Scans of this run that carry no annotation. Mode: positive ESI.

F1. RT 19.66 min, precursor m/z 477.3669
460.315 (999)  459.363 (406)  337.245 (389)  417.212 (268)  392.932 (259)  461.453 (245)  391.901 (238)  436.017 (174)  448.489 (158)  440.846 (147)
418.052 (144)  165.006 (138)  419.740 (132)  154.072 (126)  434.289 (115)  199.145 (114)  123.003 (98)  467.816 (94)  281.150 (82)  211.048 (80)
432.764 (76)  468.926 (73)  265.223 (72)  435.329 (69)  441.902 (64)  195.083 (64)  375.124 (63)  269.096 (60)

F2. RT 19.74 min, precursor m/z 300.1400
283.154 (999)  239.984 (251)  265.306 (207)  244.256 (154)  148.121 (144)  282.061 (126)  97.044 (103)  225.174 (84)  226.231 (82)  202.102 (71)
200.047 (67)  228.119 (65)  253.300 (59)  264.148 (57)  232.089 (56)  80.963 (51)  218.066 (50)  98.051 (50)  140.075 (49)  170.157 (49)
202.905 (38)  213.922 (36)  215.214 (29)  241.013 (28)

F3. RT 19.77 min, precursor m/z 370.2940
122.992 (999)  154.153 (418)  199.064 (374)  217.103 (133)  81.047 (115)  339.226 (115)  352.250 (70)  97.967 (70)  135.037 (66)  244.217 (62)
314.288 (58)  243.279 (53)  123.850 (53)  259.185 (48)  175.162 (46)  165.056 (44)  203.234 (43)  257.113 (43)  149.029 (38)  79.033 (38)
312.257 (37)  285.142 (37)  147.105 (36)  233.239 (35)  310.237 (34)  161.200 (31)  311.219 (30)  288.321 (30)

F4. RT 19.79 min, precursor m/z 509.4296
356.201 (999)  478.297 (276)  154.055 (239)  491.360 (32)  123.018 (27)  451.279 (24)  423.923 (23)  479.374 (23)  449.186 (20)

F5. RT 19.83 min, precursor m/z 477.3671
459.500 (999)  460.414 (598)  416.941 (268)  337.199 (250)  391.970 (187)  357.430 (145)  392.886 (141)  359.048 (121)  390.680 (109)  293.229 (107)
362.250 (104)  165.052 (98)  249.298 (97)  418.775 (97)  442.422 (93)  243.153 (81)  468.879 (78)  433.094 (76)  360.284 (73)  343.177 (72)
305.331 (72)  281.351 (61)  270.936 (60)  449.758 (58)  438.728 (55)  341.174 (53)  333.770 (52)  436.971 (52)

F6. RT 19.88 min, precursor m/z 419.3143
275.023 (999)  127.019 (765)  148.974 (452)  293.078 (360)  85.063 (268)

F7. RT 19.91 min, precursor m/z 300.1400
283.341 (999)  282.333 (750)  242.089 (290)  229.120 (199)  257.155 (177)  212.158 (132)  189.906 (110)  217.849 (93)  241.238 (92)  232.129 (89)
198.138 (78)  80.908 (78)  227.005 (51)  253.804 (50)  97.126 (43)  272.727 (43)  204.029 (38)

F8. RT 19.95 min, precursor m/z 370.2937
123.029 (999)  154.115 (335)  199.024 (276)  217.184 (89)  81.002 (63)  98.131 (57)  352.235 (55)  147.042 (45)  273.118 (45)  312.993 (45)
243.270 (40)  255.094 (37)  244.208 (36)  339.218 (36)  215.153 (34)  247.214 (31)  149.093 (31)  258.294 (29)  189.041 (28)  161.098 (27)
284.938 (27)  310.263 (26)  139.138 (26)  175.094 (25)  259.263 (25)  95.011 (23)  176.207 (23)  287.265 (23)

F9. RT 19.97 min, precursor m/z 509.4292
356.205 (999)  154.039 (327)  478.374 (283)  357.230 (59)  479.347 (41)  491.206 (40)  449.315 (29)  423.852 (25)  492.276 (21)  123.055 (20)

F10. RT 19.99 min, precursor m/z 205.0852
149.074 (999)  104.030 (242)  105.069 (155)  144.913 (116)  165.053 (70)  146.856 (69)  163.954 (68)  187.993 (49)  142.016 (45)  107.122 (34)
144.114 (34)  86.978 (28)  163.035 (24)

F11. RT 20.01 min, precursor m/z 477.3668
460.267 (999)  459.283 (930)  419.092 (617)  419.996 (443)  391.754 (436)  417.158 (421)  392.750 (396)  442.015 (268)  285.206 (254)  358.928 (240)
356.929 (206)  394.981 (197)  283.169 (173)  461.447 (172)  388.841 (163)  337.138 (150)  432.949 (141)  240.157 (134)  356.194 (134)  332.071 (128)
378.349 (117)  413.934 (110)  416.261 (109)  441.303 (109)  327.191 (108)  293.105 (98)  239.112 (90)  368.824 (90)

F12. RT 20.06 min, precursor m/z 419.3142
275.083 (999)  127.038 (753)  148.948 (433)  293.166 (351)  85.071 (229)  71.091 (95)  273.256 (24)

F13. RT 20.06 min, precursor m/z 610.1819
355.069 (999)  221.084 (379)  281.051 (263)  400.984 (184)  266.999 (177)  285.010 (170)  356.070 (164)  149.045 (141)  415.036 (113)  299.061 (103)
147.066 (85)  239.095 (71)  326.966 (37)  401.985 (33)  282.051 (32)  418.995 (32)  222.085 (30)  344.977 (27)  489.055 (27)  416.037 (21)

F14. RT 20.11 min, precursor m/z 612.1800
357.067 (999)  355.069 (635)  356.070 (435)  221.084 (411)  281.050 (213)  402.981 (197)  149.044 (173)  223.080 (164)  283.048 (154)  285.009 (144)
266.998 (141)  147.065 (122)  417.034 (114)  222.084 (110)  287.006 (106)  268.995 (105)  282.051 (98)  299.061 (78)  301.059 (76)  401.984 (72)
239.094 (71)  400.983 (66)  286.009 (64)  267.998 (58)  416.037 (44)  151.041 (41)  491.052 (39)  415.036 (37)

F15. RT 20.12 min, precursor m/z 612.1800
356.994 (999)  354.996 (553)  356.011 (393)  578.983 (56)  373.006 (56)  221.002 (51)  594.984 (46)  281.001 (41)  223.042 (38)  283.045 (38)
371.012 (24)  372.022 (23)

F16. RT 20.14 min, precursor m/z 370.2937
123.000 (999)  154.094 (383)  217.064 (208)  199.172 (175)  81.077 (112)  339.190 (111)  243.218 (102)  98.074 (94)  311.134 (69)  147.131 (69)
244.169 (67)  149.131 (63)  313.180 (63)  189.175 (57)  161.107 (55)  310.307 (55)  285.013 (54)  135.051 (47)  258.153 (46)  259.187 (46)
312.028 (41)  352.193 (40)  161.995 (40)  287.345 (38)  215.184 (36)  121.075 (35)  257.225 (32)  204.238 (32)

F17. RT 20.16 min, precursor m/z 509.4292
356.240 (999)  478.365 (270)  154.062 (220)  123.135 (39)  479.367 (36)  424.761 (28)  449.095 (21)

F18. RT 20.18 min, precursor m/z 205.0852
148.985 (999)  104.117 (92)  187.002 (63)  99.103 (58)  159.162 (47)  199.874 (37)  177.166 (37)

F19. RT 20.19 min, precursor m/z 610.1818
355.069 (999)  221.084 (323)  281.050 (228)  400.983 (167)  266.998 (155)  285.009 (143)  149.044 (117)  415.036 (104)  299.061 (93)  147.065 (77)
239.094 (66)  326.965 (32)  418.994 (31)  489.054 (30)  344.976 (25)

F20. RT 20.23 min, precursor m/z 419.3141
275.083 (999)  127.018 (788)  148.924 (508)  293.078 (396)  85.021 (306)  71.070 (136)  401.318 (22)

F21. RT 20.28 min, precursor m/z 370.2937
123.011 (999)  154.014 (338)  199.137 (195)  98.128 (116)  339.240 (104)  161.146 (80)  81.029 (79)  217.207 (77)  149.148 (70)  203.021 (65)
189.118 (50)  288.335 (50)  259.245 (49)  257.227 (47)  353.277 (44)  314.199 (43)  234.111 (40)  179.178 (40)  247.197 (38)  229.234 (37)
352.410 (36)  177.103 (35)  165.170 (35)  128.980 (31)  148.008 (31)  175.090 (30)  233.257 (29)  284.942 (29)

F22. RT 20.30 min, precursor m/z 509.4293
356.174 (999)  154.092 (310)  478.394 (215)  357.246 (74)  491.312 (43)  449.351 (24)  479.383 (24)

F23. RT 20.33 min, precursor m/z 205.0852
148.971 (999)  145.071 (163)  105.036 (135)  163.961 (131)  103.950 (117)  163.147 (44)  187.046 (34)

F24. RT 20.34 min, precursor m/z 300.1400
282.206 (999)  283.267 (758)  81.053 (223)  214.936 (186)  168.213 (140)  155.054 (123)  256.025 (115)  272.273 (87)  242.006 (79)  114.079 (74)
239.963 (73)  258.034 (70)  283.916 (63)  193.190 (60)  161.051 (58)  162.994 (56)  100.101 (53)  200.106 (46)  223.007 (42)

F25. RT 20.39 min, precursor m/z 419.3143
275.024 (999)  127.012 (721)  148.902 (472)  293.088 (395)  85.052 (249)  273.829 (39)

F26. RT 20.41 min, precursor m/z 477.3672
477.366 (999)  460.332 (719)  419.375 (620)  459.431 (387)  417.146 (361)  438.941 (346)  392.178 (325)  392.992 (303)  239.148 (243)  458.503 (227)
418.273 (184)  337.232 (149)  441.379 (129)  437.267 (128)  468.963 (122)  369.037 (108)  335.071 (94)  352.226 (93)  240.300 (93)  433.406 (90)
123.010 (86)  357.167 (86)  368.260 (73)  330.107 (72)  376.961 (72)  379.117 (69)  128.961 (68)  396.178 (68)

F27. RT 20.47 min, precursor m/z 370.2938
123.061 (999)  154.088 (303)  199.158 (241)  81.035 (100)  217.189 (72)  339.162 (68)  243.262 (67)  97.987 (62)  203.154 (61)  162.151 (51)
135.079 (50)  274.264 (48)  328.168 (48)  147.087 (48)  121.128 (41)  248.236 (40)  288.343 (39)  245.190 (38)  259.304 (37)  260.305 (36)
175.103 (31)  161.033 (30)  163.204 (28)  233.189 (27)  229.252 (27)  190.046 (27)  205.212 (26)  215.151 (26)

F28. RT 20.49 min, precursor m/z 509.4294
356.210 (999)  478.296 (278)  153.983 (276)  490.711 (34)  357.305 (33)  123.043 (24)  492.396 (22)  491.566 (20)

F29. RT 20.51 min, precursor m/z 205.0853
149.018 (999)  103.954 (245)  164.022 (194)  163.064 (136)  144.991 (134)  121.025 (133)  104.955 (123)  187.108 (87)  160.098 (54)  162.115 (28)
123.050 (27)

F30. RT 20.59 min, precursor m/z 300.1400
282.254 (999)  244.060 (874)  240.243 (659)  237.173 (410)  168.973 (404)  199.224 (400)  184.886 (302)  128.120 (273)  200.186 (248)  164.940 (247)
190.961 (193)  212.171 (190)  206.891 (177)  80.983 (171)

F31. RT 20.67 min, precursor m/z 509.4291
356.238 (999)  478.442 (350)  154.071 (276)  357.265 (59)  449.177 (38)  491.315 (32)  123.051 (31)  492.252 (28)  155.158 (26)  450.815 (23)
424.929 (20)

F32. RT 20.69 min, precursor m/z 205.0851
149.000 (999)  163.991 (471)  187.202 (207)  105.027 (123)  145.148 (104)  104.077 (78)  123.108 (42)  182.814 (33)  163.113 (25)  143.043 (23)

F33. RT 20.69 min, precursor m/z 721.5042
607.390 (999)  551.327 (962)  360.152 (243)  202.887 (238)  138.949 (216)  440.795 (213)  164.864 (207)  342.853 (181)

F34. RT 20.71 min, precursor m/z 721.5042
636.737 (999)  685.406 (871)  661.684 (867)  663.009 (795)  703.651 (669)  636.124 (467)  660.893 (409)  605.159 (336)  584.956 (333)  589.872 (303)
704.678 (264)  601.161 (245)  519.844 (192)  441.353 (186)  667.389 (158)  605.815 (153)  393.718 (147)  442.362 (133)  181.103 (130)  645.625 (129)
469.563 (129)  691.937 (126)  504.164 (125)  665.167 (121)  467.051 (118)  633.630 (116)  302.271 (115)  485.376 (111)

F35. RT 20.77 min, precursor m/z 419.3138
275.048 (999)  127.022 (694)  148.951 (427)  293.139 (326)  85.041 (242)  167.046 (28)

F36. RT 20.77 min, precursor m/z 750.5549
551.327 (999)  607.389 (700)  495.264 (493)  663.451 (188)  657.951 (24)  439.200 (21)

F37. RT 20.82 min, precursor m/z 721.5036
703.650 (999)  637.029 (554)  643.696 (552)  553.520 (416)  457.906 (384)  661.555 (334)  586.178 (243)  602.043 (166)

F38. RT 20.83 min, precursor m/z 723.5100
664.414 (999)  663.439 (595)  705.473 (241)  706.491 (95)  607.738 (51)  608.359 (42)  637.680 (39)  704.381 (29)  665.387 (27)  605.607 (27)
638.565 (23)  678.883 (21)  661.935 (20)

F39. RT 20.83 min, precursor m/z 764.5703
102.127 (999)  746.413 (32)  746.527 (28)

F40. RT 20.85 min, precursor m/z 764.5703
747.340 (999)  746.554 (675)  748.467 (302)  704.688 (298)  745.797 (290)  680.011 (185)  646.473 (167)  706.202 (165)  733.579 (155)  679.064 (151)
729.512 (131)  696.618 (118)  720.261 (116)  324.174 (100)  663.634 (99)  649.424 (96)  674.856 (86)  536.360 (79)  727.053 (73)  669.435 (72)
661.304 (70)  644.932 (70)  341.249 (68)  594.715 (68)  673.561 (64)  707.161 (64)  618.667 (62)  554.329 (62)

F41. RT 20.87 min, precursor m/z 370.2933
123.031 (999)  154.154 (394)  199.014 (219)  243.216 (134)  217.177 (90)  352.266 (85)  339.333 (79)  310.341 (74)  273.270 (72)  95.087 (71)
150.094 (61)  135.122 (61)  244.171 (58)  219.241 (57)  287.303 (57)  215.125 (56)  161.170 (53)  233.256 (52)  139.023 (49)  204.178 (44)
285.128 (43)  247.292 (41)  229.217 (40)  149.178 (36)  272.282 (35)  311.312 (34)  353.033 (34)  274.260 (33)

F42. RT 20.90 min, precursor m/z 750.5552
551.327 (999)  607.390 (855)  495.268 (421)  663.453 (138)  674.515 (85)  674.289 (58)  708.419 (54)  398.036 (53)  470.152 (50)  229.173 (49)
628.400 (48)  503.445 (47)  246.063 (45)

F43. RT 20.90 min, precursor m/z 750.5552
663.388 (999)  607.345 (147)

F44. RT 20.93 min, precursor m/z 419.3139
275.008 (999)  127.001 (672)  148.917 (415)  293.097 (325)  85.034 (262)  71.088 (83)  273.341 (22)

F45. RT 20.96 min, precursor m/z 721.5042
636.305 (999)  702.921 (898)  676.512 (710)  574.686 (695)  184.071 (563)  661.692 (552)  703.562 (466)  522.285 (464)  371.169 (401)  640.133 (389)
474.440 (359)  588.925 (356)  677.289 (350)  704.558 (345)  311.171 (338)  536.259 (335)  579.549 (329)  600.574 (283)  448.151 (274)  443.408 (232)
639.435 (232)  283.316 (223)  678.984 (222)  691.766 (213)  663.392 (211)  664.786 (208)  185.017 (171)  659.733 (162)

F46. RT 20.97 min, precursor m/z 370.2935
123.012 (999)  154.051 (523)  199.171 (299)  217.192 (145)  98.047 (135)  339.228 (107)  215.058 (87)  135.067 (84)  352.250 (76)  161.102 (71)
175.145 (70)  95.068 (66)  244.199 (60)  260.180 (60)  229.252 (60)  149.116 (59)  285.121 (58)  203.213 (56)  201.133 (53)  259.289 (53)
163.162 (52)  147.081 (51)  234.134 (45)  287.279 (37)  353.243 (37)  311.324 (34)  189.080 (31)  288.287 (30)

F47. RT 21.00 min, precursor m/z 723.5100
495.232 (999)  552.335 (981)  123.132 (693)  199.894 (671)  546.928 (633)  605.187 (572)

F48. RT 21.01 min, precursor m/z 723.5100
706.430 (999)  664.455 (942)  638.300 (333)  663.540 (289)  705.563 (223)  685.672 (196)  587.968 (165)  709.040 (145)  665.295 (112)  608.136 (100)
619.420 (96)  679.421 (94)  639.258 (71)  604.176 (71)  437.217 (70)  571.372 (59)  618.532 (57)  554.191 (57)  580.652 (53)  292.344 (49)
565.520 (49)  412.492 (48)  550.490 (46)  564.059 (45)  600.526 (45)  530.386 (42)  454.951 (40)  666.043 (40)

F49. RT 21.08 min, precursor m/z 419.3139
275.014 (999)  127.010 (686)  148.934 (426)  293.135 (336)  167.046 (25)

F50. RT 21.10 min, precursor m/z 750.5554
663.317 (999)  692.264 (107)  732.470 (99)  607.275 (75)  665.047 (46)  690.276 (41)  733.242 (36)  730.122 (30)  632.629 (29)  666.024 (21)

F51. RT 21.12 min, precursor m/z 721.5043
184.073 (999)  185.077 (104)  495.219 (72)  223.080 (70)  178.920 (67)  597.047 (61)  229.866 (60)  487.157 (59)  673.463 (53)  169.966 (52)

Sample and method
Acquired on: LTQ Velos ETD
Method: LC-MS/MS lipidomics positive mode
Run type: blank
Project: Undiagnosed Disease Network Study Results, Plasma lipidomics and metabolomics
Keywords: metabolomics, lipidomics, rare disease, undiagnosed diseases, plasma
